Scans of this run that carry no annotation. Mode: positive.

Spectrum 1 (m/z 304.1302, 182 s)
113.0576 (182)
151.0713 (115)
159.0677 (146)
161.0596 (249)
167.0709 (186)
174.0918 (193)
181.0504 (151)
190.0598 (110)
198.0320 (191)
199.0654 (138)
202.0863 (120)
204.0665 (205)
215.0591 (142)
216.0423 (746)
217.0467 (231)
217.0779 (235)
219.0904 (159)
231.0654 (1000)
232.0674 (125)
233.0706 (166)
234.1129 (161)
235.0852 (216)
238.1811 (257)
256.1918 (445)
274.0837 (256)
275.0814 (111)
288.1006 (229)
304.1310 (512)

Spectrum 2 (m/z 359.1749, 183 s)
181.0539 (122)
197.0497 (52)
199.0652 (367)
200.0698 (33)
215.0592 (106)
217.0756 (1000)
218.0793 (83)
233.0709 (126)
235.0860 (983)
236.0885 (74)
359.1697 (50)

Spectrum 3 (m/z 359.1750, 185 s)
98.9756 (65)
137.0598 (40)
151.0400 (48)
159.0813 (39)
161.0605 (41)
167.0700 (65)
177.0080 (35)
181.0522 (128)
187.0748 (37)
189.0914 (50)
197.0489 (63)
199.0652 (429)
200.0710 (35)
215.0602 (127)
217.0754 (941)
218.0800 (88)
219.1022 (34)
221.1097 (30)
222.1151 (32)
233.0697 (153)
235.0861 (1000)
236.0910 (76)
249.1138 (79)
253.0828 (120)
254.0818 (34)
359.1714 (41)

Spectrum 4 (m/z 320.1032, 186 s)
98.9762 (1000)
102.0917 (119)
107.0490 (149)
116.9861 (518)
121.0649 (115)
131.0862 (137)
132.0833 (146)
134.9967 (157)
144.0825 (118)
145.0517 (190)
146.1189 (113)
153.0655 (151)
158.9970 (511)
159.0823 (449)
167.0711 (893)
168.0743 (125)
177.0096 (201)
181.0511 (179)
181.0826 (158)
187.0761 (320)
188.0770 (170)
189.0898 (160)
205.0871 (165)
217.0806 (128)
219.0993 (246)
231.1010 (140)
233.0732 (113)
249.1132 (397)

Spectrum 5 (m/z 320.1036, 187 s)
98.9756 (1000)
107.0510 (142)
116.9863 (444)
131.0865 (153)
153.0650 (257)
158.9963 (224)
159.0834 (459)
161.0619 (139)
167.0716 (701)
168.0761 (125)
169.0758 (117)
173.0592 (155)
177.0079 (236)
181.0516 (204)
181.0878 (184)
187.0746 (310)
188.0714 (184)
189.0891 (165)
197.0125 (160)
215.0613 (217)
217.0862 (129)
219.1049 (156)
225.1116 (140)
231.1025 (166)
233.0713 (184)
249.1137 (505)
282.0393 (112)
305.1355 (167)

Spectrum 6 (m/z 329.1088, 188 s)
98.9759 (1000)
116.9867 (426)
134.9975 (186)
149.0624 (157)
153.0555 (183)
158.9969 (315)
159.0809 (261)
167.0708 (486)
177.0076 (243)
181.0491 (675)
185.0531 (203)
187.0775 (220)
189.0927 (130)
194.0606 (177)
197.0477 (119)
203.0616 (144)
211.0769 (372)
215.0612 (126)
219.1011 (211)
231.1001 (119)
237.0884 (151)
248.1028 (270)
249.1157 (210)
255.0932 (145)
266.0791 (262)
267.1582 (147)
327.1787 (220)
327.2294 (156)

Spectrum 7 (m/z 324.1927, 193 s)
114.0669 (1000)
132.0823 (386)
133.0286 (97)
139.0513 (191)
145.0500 (98)
146.0829 (114)
149.0611 (104)
167.0718 (117)
177.0486 (526)
179.0016 (100)
181.0496 (149)
193.1228 (98)
197.0110 (225)
202.1090 (107)
203.0636 (140)
215.0225 (132)
217.0688 (87)
223.0922 (117)
229.0768 (87)
231.0911 (172)
247.0859 (113)
255.0892 (99)
265.1386 (100)
278.1429 (101)
305.1389 (530)
306.1431 (93)
322.1237 (424)
324.1896 (235)

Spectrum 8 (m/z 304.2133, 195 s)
85.0290 (137)
95.0512 (47)
98.9758 (100)
110.9750 (110)
127.0768 (110)
128.9861 (50)
137.0604 (59)
146.9984 (49)
149.0958 (46)
153.0571 (77)
159.0916 (60)
167.0696 (72)
181.0501 (1000)
181.0944 (57)
182.0537 (91)
201.0080 (85)
211.0659 (53)
219.0186 (139)
229.0751 (170)
230.0810 (50)
231.0918 (88)
237.0296 (194)
247.0877 (272)
249.1107 (55)
257.0713 (52)
275.0807 (91)
302.1750 (49)
304.2162 (72)

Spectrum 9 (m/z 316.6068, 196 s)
98.9754 (968)
107.0501 (165)
110.9766 (411)
116.9863 (376)
128.9877 (282)
146.9979 (306)
149.0610 (685)
151.0388 (266)
153.0571 (173)
157.0650 (159)
158.9990 (162)
159.0843 (479)
167.0707 (1000)
177.0063 (216)
181.0495 (689)
181.0851 (178)
187.0771 (504)
189.0081 (219)
189.0921 (261)
204.0787 (267)
209.0471 (211)
214.0164 (190)
219.1059 (333)
229.0398 (182)
231.1006 (240)
232.0266 (225)
249.1143 (844)
250.1182 (180)

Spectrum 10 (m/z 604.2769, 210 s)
227.0612 (104)
245.0719 (308)
246.0751 (30)
263.0826 (448)
264.0862 (47)
415.1676 (1000)
416.1711 (201)
417.1721 (42)
433.1781 (34)

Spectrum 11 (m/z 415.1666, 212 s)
171.0339 (31)
189.0448 (37)
209.0503 (101)
221.1091 (384)
222.1126 (60)
227.0609 (428)
228.0648 (44)
245.0716 (1000)
246.0748 (95)
247.1246 (73)
263.0822 (856)
264.0856 (93)
269.0759 (36)
281.0929 (36)
366.1843 (78)
415.1661 (85)

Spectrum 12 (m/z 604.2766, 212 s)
227.0611 (109)
245.0718 (323)
246.0753 (33)
263.0824 (487)
264.0860 (48)
415.1674 (1000)
416.1708 (204)
417.1724 (42)
433.1780 (33)

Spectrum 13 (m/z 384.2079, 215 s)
89.0605 (193)
107.0499 (59)
133.0870 (133)
161.0668 (44)
177.1136 (52)
181.0491 (50)
189.0443 (37)
207.0550 (57)
210.0380 (45)
218.1018 (39)
221.1102 (180)
229.0777 (42)
231.0909 (52)
233.0732 (68)
247.0885 (41)
247.1225 (46)
249.1045 (80)
251.0820 (71)
253.0813 (245)
254.0821 (47)
277.0957 (62)
279.0974 (105)
359.6880 (39)
365.1988 (47)
381.2018 (95)
381.7000 (237)
382.2005 (86)
384.2087 (1000)

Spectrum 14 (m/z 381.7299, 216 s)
89.0610 (975)
107.0495 (1000)
133.0869 (778)
158.9975 (586)
161.0656 (277)
177.1132 (520)
181.0497 (386)
207.0337 (299)
207.0558 (461)
218.1024 (471)
221.1076 (639)
225.1113 (262)
233.0750 (422)
240.1153 (347)
247.0852 (279)
249.1068 (328)
251.0814 (696)
253.0815 (469)
262.1289 (408)
277.0985 (670)
291.0940 (394)
309.1053 (266)
321.1286 (426)
359.1832 (514)
365.1926 (298)
379.1794 (384)
379.2210 (900)
380.2187 (333)

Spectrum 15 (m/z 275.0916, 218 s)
98.9771 (52)
105.0713 (75)
107.0509 (479)
107.0867 (52)
108.0527 (68)
123.0810 (36)
133.1001 (37)
137.0622 (53)
145.0190 (53)
150.0659 (35)
151.0386 (57)
152.9561 (39)
161.0688 (45)
169.0464 (49)
198.9339 (140)
203.0616 (98)
216.9429 (124)
221.0719 (82)
227.1609 (36)
229.0714 (53)
231.0856 (49)
234.9534 (1000)
235.9519 (68)
236.9537 (53)
247.0865 (43)
252.9628 (229)
257.1111 (43)
273.1646 (58)

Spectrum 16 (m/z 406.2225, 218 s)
89.0609 (115)
114.0679 (23)
133.0874 (120)
134.0904 (18)
144.0782 (46)
161.0654 (25)
163.0296 (24)
174.0749 (23)
177.1130 (81)
181.0516 (46)
189.0468 (21)
196.0880 (25)
207.0558 (42)
218.1007 (32)
225.1491 (61)
233.0737 (55)
234.0888 (26)
240.1132 (24)
251.0842 (60)
277.0977 (55)
321.1260 (20)
381.6998 (23)
389.1998 (23)
391.2102 (24)
403.2141 (109)
403.7148 (216)
404.2164 (50)
406.2227 (1000)

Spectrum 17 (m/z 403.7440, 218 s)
89.0609 (991)
133.0869 (1000)
144.0792 (247)
145.0191 (146)
161.0653 (235)
163.0307 (187)
166.0923 (131)
174.0751 (164)
177.1150 (640)
181.0502 (226)
196.0886 (218)
207.0558 (351)
218.1010 (399)
221.1392 (159)
225.1493 (191)
233.0756 (689)
234.0886 (153)
240.1159 (451)
251.0830 (701)
262.1279 (252)
271.1350 (161)
277.0984 (697)
284.1405 (137)
321.1246 (303)
359.1912 (151)
365.1507 (188)
381.2014 (431)
381.6990 (269)

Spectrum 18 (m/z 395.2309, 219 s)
89.0606 (1000)
95.0491 (87)
105.0341 (149)
107.0512 (195)
114.0673 (100)
131.0712 (85)
133.0875 (916)
144.0784 (192)
163.0766 (85)
177.1134 (352)
179.0054 (99)
181.0509 (177)
185.1170 (96)
197.0170 (101)
215.0260 (116)
215.0581 (89)
221.1433 (105)
233.0807 (153)
262.1598 (228)
267.0950 (89)
285.0657 (108)
285.1065 (111)
333.1683 (90)
348.1998 (91)
349.2100 (105)
379.2271 (95)
392.2005 (117)
393.1996 (567)

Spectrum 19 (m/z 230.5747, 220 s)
77.0399 (116)
95.0502 (106)
100.9919 (48)
105.0352 (1000)
106.0389 (108)
117.0028 (75)
119.0025 (46)
145.0192 (52)
149.0616 (374)
150.0649 (57)
160.9934 (354)
163.0300 (94)
179.0039 (669)
180.0070 (51)
181.0407 (40)
197.0146 (903)
198.0184 (73)
215.0255 (865)
216.0291 (84)

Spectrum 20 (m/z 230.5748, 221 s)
77.0400 (105)
95.0504 (104)
100.9924 (44)
105.0354 (1000)
106.0385 (97)
117.0026 (71)
119.0029 (35)
145.0191 (63)
149.0618 (392)
150.0651 (59)
160.9933 (373)
163.0303 (90)
179.0042 (633)
180.0076 (50)
181.0406 (38)
197.0148 (850)
198.0183 (70)
215.0257 (838)
216.0291 (70)

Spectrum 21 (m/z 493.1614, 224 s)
105.0344 (79)
151.0414 (48)
153.0560 (81)
160.9926 (56)
179.0044 (101)
181.0517 (1000)
182.0548 (99)
185.0832 (156)
197.0149 (176)
215.0255 (205)
224.0544 (88)
233.0810 (71)
237.0930 (55)
249.0472 (106)
267.0576 (409)
268.0601 (44)
279.1417 (144)
281.0734 (47)
281.1397 (112)
283.0868 (44)
285.0677 (439)
286.0733 (45)
297.1520 (146)
303.0339 (118)
309.0703 (51)
388.1154 (181)
403.0946 (92)
447.1011 (41)

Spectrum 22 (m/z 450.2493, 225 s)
89.0611 (74)
105.0348 (14)
133.0873 (80)
144.0790 (38)
151.0775 (17)
166.0922 (17)
177.1145 (56)
181.0497 (21)
196.0884 (25)
197.0141 (16)
207.0592 (19)
215.0257 (23)
218.1005 (36)
233.0795 (57)
240.1115 (16)
251.0826 (33)
262.1300 (22)
267.0561 (25)
267.0910 (18)
277.1000 (24)
285.0714 (19)
363.1275 (25)
425.2308 (33)
425.7265 (15)
447.2407 (251)
447.7421 (137)
448.2427 (48)
450.2497 (1000)

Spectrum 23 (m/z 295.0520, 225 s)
105.0353 (139)
124.0771 (155)
135.0812 (59)
147.1191 (63)
151.0391 (81)
160.9927 (444)
163.0320 (57)
179.0033 (611)
180.0091 (60)
181.0622 (71)
183.0830 (72)
195.0834 (88)
197.0142 (899)
199.0759 (120)
210.0403 (150)
211.0737 (232)
215.0259 (1000)
217.0791 (73)
219.0825 (143)
223.0777 (200)
229.0765 (309)
237.0935 (223)
247.0883 (385)
267.0569 (70)
279.1414 (123)
285.0678 (61)
293.1391 (66)
293.1732 (100)

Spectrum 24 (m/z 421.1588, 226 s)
114.0670 (62)
149.0619 (144)
151.0418 (60)
179.0042 (74)
181.0527 (106)
195.0691 (45)
197.0163 (53)
211.0672 (157)
215.0256 (98)
217.0755 (65)
223.0972 (107)
223.1346 (58)
229.0771 (600)
230.0812 (66)
233.0812 (154)
247.0876 (1000)
248.1005 (67)
251.0952 (43)
267.0603 (56)
267.0917 (71)
275.1081 (45)
285.0663 (60)
301.0999 (49)
371.1147 (45)
405.1953 (47)
419.1699 (79)
419.2433 (219)
421.1584 (144)

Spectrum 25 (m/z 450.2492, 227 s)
89.0605 (269)
133.0886 (328)
167.0726 (124)
177.1144 (118)
181.0522 (116)
197.0146 (150)
223.0937 (130)
233.0809 (498)
239.0635 (126)
247.0912 (236)
249.1480 (142)
251.1663 (155)
267.1231 (126)
275.0849 (193)
276.1591 (183)
277.0998 (181)
283.0911 (161)
285.0675 (144)
289.1062 (354)
301.0957 (322)
319.1078 (154)
433.2300 (124)
433.2624 (154)
435.2400 (115)
447.2392 (379)
447.7419 (162)
448.2429 (278)
450.2535 (1000)

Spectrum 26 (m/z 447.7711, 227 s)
89.0611 (245)
102.0687 (213)
124.0825 (151)
133.0881 (264)
167.0727 (201)
205.0869 (135)
227.0599 (244)
233.0813 (1000)
234.0871 (276)
235.0908 (225)
239.0583 (194)
245.0727 (495)
247.0901 (265)
251.1289 (184)
251.1669 (184)
257.0699 (377)
259.1184 (716)
263.0856 (366)
275.0841 (387)
276.1627 (161)
278.1172 (304)
285.0685 (165)
289.1056 (265)
301.0999 (288)
303.0851 (219)
445.1848 (158)
445.2429 (737)
446.2472 (198)

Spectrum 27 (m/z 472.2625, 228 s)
89.0612 (72)
133.0874 (65)
144.0793 (31)
166.0918 (15)
177.1137 (58)
181.0506 (21)
196.0875 (17)
207.0560 (15)
218.1004 (12)
221.1393 (15)
233.0795 (72)
240.1133 (10)
251.0836 (24)
257.0717 (13)
259.0881 (17)
261.1117 (30)
262.1290 (14)
263.1295 (26)
265.1433 (56)
267.1243 (15)
275.0836 (16)
277.0957 (34)
301.1023 (13)
447.2400 (21)
469.2551 (204)
469.7570 (132)
470.2573 (48)
472.2629 (1000)

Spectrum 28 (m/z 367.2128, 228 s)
123.0826 (35)
160.9946 (25)
167.0719 (44)
179.0028 (62)
197.0133 (59)
211.0676 (26)
215.0253 (71)
229.0761 (55)
233.1183 (78)
245.0708 (28)
247.0886 (86)
249.1470 (25)
251.1281 (808)
252.1314 (114)
265.1462 (42)
291.1613 (76)
293.1396 (164)
301.0971 (35)
309.1701 (86)
321.0194 (30)
349.2027 (228)
350.2055 (55)
365.1973 (317)
367.2128 (1000)

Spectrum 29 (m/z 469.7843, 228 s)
89.0607 (454)
133.0872 (529)
144.0804 (318)
166.0922 (104)
177.1139 (413)
181.0515 (233)
209.0750 (112)
221.1406 (101)
233.0804 (277)
240.1183 (100)
245.0695 (111)
251.0844 (167)
257.0718 (221)
259.0942 (101)
261.1100 (232)
263.0901 (114)
267.1283 (107)
275.0854 (189)
277.0986 (139)
285.1030 (109)
293.1576 (186)
311.0878 (104)
351.1755 (109)
447.2413 (124)
447.7458 (99)
449.2575 (149)
467.2647 (1000)
468.2692 (236)

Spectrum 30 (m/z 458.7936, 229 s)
89.0615 (182)
133.0871 (125)
149.0625 (53)
151.0409 (61)
177.1145 (73)
181.0519 (70)
209.0709 (64)
219.0625 (54)
227.0631 (63)
229.0768 (57)
232.0740 (200)
233.0814 (1000)
234.0863 (122)
235.0903 (52)
243.0956 (73)
245.0713 (119)
247.0911 (79)
249.0766 (53)
249.1181 (68)
249.1496 (227)
251.1637 (252)
261.1040 (54)
263.0804 (127)
304.1353 (83)
456.1959 (59)
456.2484 (110)
456.2759 (102)
457.2438 (98)

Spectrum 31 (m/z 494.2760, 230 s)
89.0612 (28)
133.0867 (49)
144.0780 (29)
166.0906 (15)
177.1136 (33)
218.0992 (8)
221.1418 (7)
233.0797 (16)
240.1172 (6)
245.0769 (7)
249.1455 (9)
262.1281 (9)
263.0864 (7)
265.1411 (11)
267.1619 (8)
275.0922 (7)
277.0992 (8)
281.1782 (7)
321.0201 (6)
321.1210 (7)
381.1958 (7)
397.0179 (7)
469.2537 (9)
491.2683 (107)
491.7710 (61)
492.2713 (46)
492.7698 (10)
494.2768 (1000)

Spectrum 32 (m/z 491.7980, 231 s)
89.0612 (783)
124.0828 (110)
133.0876 (1000)
144.0792 (457)
166.0927 (215)
177.1148 (646)
218.0997 (99)
221.1398 (176)
233.0782 (243)
240.1139 (106)
249.1517 (134)
251.0841 (121)
263.0872 (108)
267.0541 (102)
267.1596 (220)
277.0996 (184)
281.1410 (123)
281.1747 (231)
284.1400 (133)
293.1547 (199)
303.1458 (253)
315.1533 (105)
329.1366 (115)
351.1871 (99)
391.1025 (154)
469.2498 (132)
489.2693 (410)
490.2650 (246)

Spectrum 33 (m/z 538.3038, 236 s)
89.0610 (39)
133.0871 (54)
134.0896 (7)
144.0790 (31)
166.0909 (11)
177.1143 (35)
181.0517 (21)
188.1067 (11)
218.1034 (7)
221.1395 (11)
233.0778 (10)
241.0762 (8)
249.1458 (7)
251.0831 (7)
259.0892 (11)
277.0987 (21)
281.1772 (7)
301.1074 (7)
311.1909 (12)
311.2582 (8)
331.1588 (7)
477.2541 (37)
478.2568 (11)
479.2441 (7)
535.2962 (90)
535.7971 (43)
536.2994 (29)
538.3042 (1000)

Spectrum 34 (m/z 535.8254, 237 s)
89.0609 (711)
102.0688 (112)
133.0873 (1000)
144.0798 (392)
166.0917 (256)
177.1136 (708)
181.0518 (315)
221.1420 (198)
233.0811 (252)
249.1473 (124)
259.0880 (199)
262.1269 (155)
277.0990 (457)
279.1589 (127)
295.1543 (125)
307.1517 (229)
307.1923 (103)
309.1696 (183)
311.1228 (115)
311.1867 (188)
311.2579 (188)
323.1519 (125)
329.1221 (119)
347.1719 (440)
348.1730 (120)
477.2502 (288)
533.2970 (716)
534.3076 (362)

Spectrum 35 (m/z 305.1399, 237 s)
85.0312 (45)
105.0343 (47)
115.0077 (45)
136.0771 (43)
160.9927 (112)
165.0936 (43)
168.0699 (90)
179.0046 (166)
185.0481 (43)
186.0560 (48)
197.0137 (277)
197.0856 (43)
199.0669 (43)
201.0541 (71)
215.0253 (237)
223.0696 (64)
233.0875 (76)
241.0801 (112)
245.0712 (48)
259.0877 (162)
261.0879 (51)
277.1006 (121)
290.2158 (49)
291.1285 (58)
303.1228 (48)
303.1636 (71)
303.2089 (45)
305.1399 (1000)

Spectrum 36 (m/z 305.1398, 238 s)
105.0357 (57)
133.1018 (55)
134.1001 (53)
137.0604 (89)
160.9938 (126)
168.0688 (49)
179.0047 (166)
186.0571 (60)
197.0151 (260)
198.0204 (43)
201.0526 (79)
203.0650 (74)
215.0243 (288)
215.0611 (58)
218.0855 (50)
233.0868 (49)
241.0766 (101)
243.0946 (75)
247.0874 (48)
251.1001 (51)
257.1051 (51)
259.0891 (200)
260.0929 (48)
261.1015 (46)
277.0995 (113)
288.2014 (55)
290.2168 (47)
305.1395 (1000)

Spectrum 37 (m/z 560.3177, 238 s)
89.0606 (40)
133.0876 (56)
134.0919 (7)
144.0791 (34)
166.0928 (19)
177.1142 (30)
181.0508 (17)
188.1055 (9)
221.1404 (13)
233.0797 (8)
249.1499 (9)
259.0889 (10)
277.1003 (14)
305.1431 (11)
333.1731 (7)
335.1527 (6)
335.1863 (12)
337.1045 (7)
349.1758 (6)
349.2026 (7)
351.1777 (8)
351.2185 (6)
387.2165 (9)
443.2000 (7)
557.3082 (79)
557.8111 (51)
558.3126 (24)
560.3172 (1000)

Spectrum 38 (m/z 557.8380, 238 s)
89.0609 (757)
102.0687 (81)
124.0821 (104)
133.0877 (1000)
134.0911 (136)
144.0796 (489)
166.0928 (331)
177.1145 (634)
178.1170 (83)
181.0526 (158)
188.1059 (175)
221.1426 (164)
233.0787 (133)
249.1492 (76)
259.0879 (123)
277.0977 (290)
277.1494 (85)
305.1360 (106)
331.1585 (75)
333.1695 (103)
335.1920 (109)
347.1810 (133)
349.1599 (102)
349.2016 (73)
373.1213 (79)
555.2870 (136)
555.3453 (105)
556.2983 (107)

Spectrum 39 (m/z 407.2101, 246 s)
107.0516 (29)
114.0681 (34)
123.0437 (30)
151.0406 (43)
165.0931 (40)
167.0755 (37)
181.0517 (30)
214.1249 (30)
215.1309 (31)
233.0782 (48)
233.1187 (128)
234.1191 (29)
235.0968 (32)
237.1620 (42)
248.1073 (40)
249.1517 (28)
251.1295 (783)
252.1335 (118)
257.0480 (52)
265.1442 (57)
283.0892 (49)
293.1403 (143)
309.1778 (32)
349.1692 (38)
389.1986 (131)
405.1953 (207)
405.2344 (188)
407.2102 (1000)

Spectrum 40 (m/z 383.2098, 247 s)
123.0422 (177)
123.0822 (104)
147.1180 (99)
149.0637 (84)
149.1003 (99)
161.0991 (71)
167.0620 (74)
181.0549 (96)
185.1177 (72)
191.0264 (81)
203.0636 (187)
215.0630 (76)
229.0758 (130)
233.0781 (76)
245.0815 (95)
247.0922 (119)
249.1484 (75)
257.1052 (71)
269.1142 (96)
283.0891 (118)
285.1064 (93)
323.1783 (71)
331.2211 (89)
357.1643 (81)
363.1853 (79)
381.1917 (440)
381.2310 (1000)
383.2107 (369)

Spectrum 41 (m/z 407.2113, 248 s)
114.0675 (40)
167.0734 (32)
207.1078 (33)
215.1296 (34)
233.0839 (45)
233.1180 (118)
234.1246 (49)
248.1139 (40)
251.1293 (1000)
252.1331 (129)
257.0454 (31)
265.1451 (87)
266.1475 (30)
293.1412 (211)
349.2069 (33)
389.2007 (110)
390.2015 (32)
405.1948 (153)
405.2309 (201)
407.2110 (931)

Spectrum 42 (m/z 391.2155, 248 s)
114.0688 (29)
137.0629 (30)
167.0724 (31)
223.1504 (28)
227.1342 (27)
251.1298 (95)
373.2031 (133)
374.2123 (30)
375.2228 (35)
389.1669 (39)
389.2020 (102)
389.2573 (883)
391.2164 (1000)

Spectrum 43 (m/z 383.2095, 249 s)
114.0672 (114)
119.0867 (67)
121.0672 (72)
123.0426 (82)
147.0856 (61)
153.0952 (70)
165.0938 (112)
171.1182 (84)
181.0853 (57)
197.0167 (57)
203.0579 (55)
210.1185 (55)
225.1136 (89)
229.0818 (66)
233.0737 (59)
243.0972 (82)
265.1530 (65)
277.0942 (60)
285.1030 (57)
287.1228 (61)
295.1992 (62)
313.2060 (67)
331.2221 (85)
363.2268 (78)
365.2027 (70)
380.2646 (59)
381.2309 (1000)
383.2110 (294)

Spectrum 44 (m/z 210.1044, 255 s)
77.0401 (83)
79.0540 (55)
81.0724 (55)
84.9617 (255)
91.0562 (83)
93.0721 (75)
95.0483 (53)
98.9760 (55)
102.9715 (60)
105.0355 (1000)
105.0730 (68)
106.0392 (159)
115.0086 (64)
123.0808 (54)
127.0105 (72)
133.0169 (82)
138.9659 (116)
149.0625 (563)
150.0661 (76)
156.9788 (172)
167.0793 (56)
174.9873 (308)
175.0685 (62)
176.9868 (63)
183.0733 (48)
184.9732 (201)
185.0880 (81)
203.0985 (80)

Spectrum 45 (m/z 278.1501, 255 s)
81.0713 (54)
105.0362 (53)
109.0701 (66)
121.1004 (47)
133.1008 (52)
134.1003 (48)
135.1185 (47)
147.1171 (53)
149.0250 (294)
149.1203 (53)
154.0636 (47)
157.1049 (54)
165.1444 (47)
189.0430 (46)
192.1779 (47)
198.9332 (118)
213.0866 (47)
215.0262 (47)
216.9453 (228)
217.0806 (46)
234.9558 (1000)
235.2168 (65)
235.9557 (146)
236.9538 (144)
252.9659 (135)
254.9677 (53)
263.2154 (106)
271.0854 (50)

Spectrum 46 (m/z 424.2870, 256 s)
107.0858 (72)
109.1028 (83)
114.0679 (1000)
121.1034 (69)
125.0977 (86)
133.1019 (67)
139.1141 (327)
149.0990 (72)
151.1145 (207)
155.1093 (279)
163.0778 (63)
163.1144 (71)
165.1310 (176)
173.1212 (92)
177.1298 (62)
193.1255 (64)
195.1415 (91)
211.1355 (98)
223.1375 (105)
275.2054 (208)
293.2152 (942)
294.2197 (183)
311.2284 (212)
351.2184 (79)
421.2286 (126)
421.2538 (110)
422.2262 (110)
424.2844 (155)

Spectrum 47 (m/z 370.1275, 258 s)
118.0516 (60)
133.0668 (87)
191.0738 (169)
195.0909 (51)
209.0342 (48)
210.0405 (1000)
211.0421 (168)
212.0368 (84)
221.1108 (616)
222.1153 (106)
226.0605 (78)
227.0676 (250)
228.0542 (64)
233.0408 (77)
239.0669 (122)
247.1251 (118)
253.0829 (187)
254.0694 (127)
279.0999 (257)
280.0996 (37)
294.1103 (72)
322.1619 (126)
323.1620 (39)
337.1104 (37)
367.2145 (123)
367.2668 (38)
368.2182 (61)
370.1286 (105)

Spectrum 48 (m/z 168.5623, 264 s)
56.9680 (86)
77.0390 (136)
84.9608 (1000)
85.9653 (65)
88.9540 (47)
95.0505 (186)
96.9991 (45)
102.9708 (219)
105.0366 (715)
106.0354 (74)
110.0400 (55)
110.9791 (60)
111.0421 (70)
112.9920 (60)
115.0083 (145)
128.9916 (47)
130.0095 (45)
131.0033 (45)
133.0194 (64)
137.0305 (82)
145.0190 (47)
153.0225 (120)
155.0398 (81)
157.0189 (55)
167.0409 (111)

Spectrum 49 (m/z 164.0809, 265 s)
77.0402 (187)
84.9619 (72)
95.0506 (230)
105.0361 (1000)
106.0389 (66)

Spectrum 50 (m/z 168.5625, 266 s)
77.0398 (119)
79.0571 (51)
84.9612 (1000)
95.0502 (174)
96.0521 (40)
97.0073 (42)
100.9919 (53)
102.9720 (124)
105.0378 (534)
106.0471 (74)
111.0452 (42)
115.0089 (80)
120.9855 (51)
130.0105 (56)
133.0187 (82)
142.9870 (44)
149.0135 (54)
151.0310 (88)

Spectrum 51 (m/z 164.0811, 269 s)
77.0401 (202)
95.0505 (192)
105.0365 (1000)
106.0404 (75)

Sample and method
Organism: Homo sapiens
Instrument: impact
Material: feces
Extract: methanol-water (1:1)
Clinical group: healthy
Method: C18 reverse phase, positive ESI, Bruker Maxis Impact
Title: SEED Grants - - Fecal
Repository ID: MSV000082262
